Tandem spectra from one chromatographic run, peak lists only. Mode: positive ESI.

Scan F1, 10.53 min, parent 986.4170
moz = [88.1135, 946.3786, 986.4116];
relInt = [129, 614, 999];

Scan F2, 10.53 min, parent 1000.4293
moz = [102.1285, 918.2721, 946.3823, 986.4114, 1000.4257];
relInt = [82, 51, 80, 684, 999];

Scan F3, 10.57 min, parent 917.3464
moz = [611.8777, 612.8830, 613.8901, 614.8938, 917.3391];
relInt = [72, 626, 393, 46, 999];

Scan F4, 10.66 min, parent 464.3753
moz = [74.0981, 88.1123, 102.1262, 149.0217, 171.1369, 225.0390, 243.1971, 249.0157, 269.1255, 279.1595, 291.9540, 302.9007, 359.0235, 361.0211, 379.8961, 382.2918, 391.2815, 391.3133, 396.9940, 429.0924, 429.2428, 429.3803, 431.0849, 436.3380, 447.1144, 447.1290, 447.3461, 464.3720];
relInt = [854, 149, 68, 233, 60, 51, 32, 32, 33, 76, 92, 47, 42, 90, 40, 53, 462, 40, 40, 126, 42, 42, 105, 650, 215, 72, 147, 999];

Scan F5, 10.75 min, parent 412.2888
moz = [59.0508, 87.0462, 175.1322, 371.1639, 383.3322, 395.2654, 412.2910];
relInt = [42, 31, 35, 39, 999, 150, 195];

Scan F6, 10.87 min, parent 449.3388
moz = [59.0624, 102.1287, 279.1396, 369.2915, 414.2864, 431.9537];
relInt = [999, 45, 32, 49, 32, 31];

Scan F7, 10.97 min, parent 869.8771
moz = [579.5344, 580.5383, 581.5416, 582.5444];
relInt = [97, 496, 999, 775];

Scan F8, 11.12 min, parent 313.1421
moz = [62.9845, 88.1143, 89.1172, 91.0549, 121.0270, 149.0225, 167.0301, 191.0684, 205.0865, 212.1341, 222.1219, 226.9860, 296.1960, 313.1441];
relInt = [39, 73, 36, 632, 31, 999, 62, 45, 210, 110, 32, 150, 69, 469];

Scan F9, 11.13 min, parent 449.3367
moz = [59.0630, 301.1426, 413.2646, 449.3403];
relInt = [196, 41, 999, 128];

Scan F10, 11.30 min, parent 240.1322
moz = [84.0821, 85.0402, 127.0862, 149.0240, 153.1012, 164.0777, 177.0520, 195.1234, 198.0898, 198.1231, 198.9890, 223.1213, 240.1342];
relInt = [36, 278, 784, 73, 29, 32, 30, 28, 104, 58, 56, 36, 999];

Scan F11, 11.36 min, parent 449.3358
moz = [59.0623, 102.1287];
relInt = [999, 42];

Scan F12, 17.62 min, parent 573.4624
moz = [59.0622, 355.2825, 413.2641, 414.2696, 415.2767, 471.1913, 513.1790, 538.4490, 538.4962, 573.4648];
relInt = [330, 10, 11, 15, 15, 12, 12, 17, 17, 999];

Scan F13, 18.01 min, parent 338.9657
moz = [98.9763, 158.9956, 174.9382, 177.0072, 190.9520, 195.0170, 196.1121, 198.9887, 210.9572, 219.0217, 234.9783, 237.0259, 237.0638, 250.9742, 251.0111, 254.9414, 256.1279, 256.1536, 256.9630, 274.9744, 279.0410, 292.9859, 296.9749, 307.0038, 316.0009, 322.1851, 335.0317, 338.9665];
relInt = [101, 66, 69, 272, 99, 322, 55, 78, 95, 80, 55, 378, 91, 93, 57, 149, 63, 47, 189, 401, 109, 999, 101, 103, 64, 94, 108, 476];

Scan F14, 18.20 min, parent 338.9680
moz = [98.9757, 127.0832, 158.9961, 172.9410, 177.0069, 190.9527, 195.0166, 198.9888, 208.9662, 219.0190, 237.0273, 237.0632, 250.9739, 253.0085, 254.9495, 256.9644, 274.9744, 279.0360, 292.9857, 297.9843, 307.0024, 314.9745, 316.0023, 335.0325, 338.9676];
relInt = [92, 30, 93, 36, 229, 44, 371, 36, 44, 62, 274, 76, 82, 41, 31, 173, 473, 74, 999, 32, 30, 57, 35, 49, 507];

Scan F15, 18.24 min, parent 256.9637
moz = [56.9669, 71.9557, 98.9762, 116.9892, 127.0862, 130.9357, 131.0808, 134.9989, 154.9335, 156.0749, 158.0116, 164.0777, 170.0949, 171.1034, 172.9374, 173.1284, 177.0397, 177.0481, 190.9525, 195.0153, 195.0495, 196.9153, 197.1422, 208.9673, 208.9981, 214.9503, 250.9736, 256.9645];
relInt = [81, 85, 755, 407, 97, 139, 369, 233, 94, 179, 90, 83, 131, 112, 118, 999, 133, 253, 411, 90, 160, 100, 161, 321, 83, 189, 499, 597];

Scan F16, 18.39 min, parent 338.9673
moz = [98.9757, 116.9850, 158.9961, 177.0067, 190.9548, 195.0170, 198.9891, 208.9634, 219.0164, 232.9650, 237.0276, 250.9764, 252.9719, 256.9644, 274.9749, 276.1924, 279.0376, 279.0706, 292.9854, 296.9753, 307.0018, 316.0029, 335.0320, 338.9680];
relInt = [104, 32, 54, 155, 44, 292, 59, 50, 77, 31, 258, 37, 37, 105, 377, 35, 53, 31, 999, 30, 44, 64, 53, 389];

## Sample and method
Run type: standard
Material: lipid standards
Project: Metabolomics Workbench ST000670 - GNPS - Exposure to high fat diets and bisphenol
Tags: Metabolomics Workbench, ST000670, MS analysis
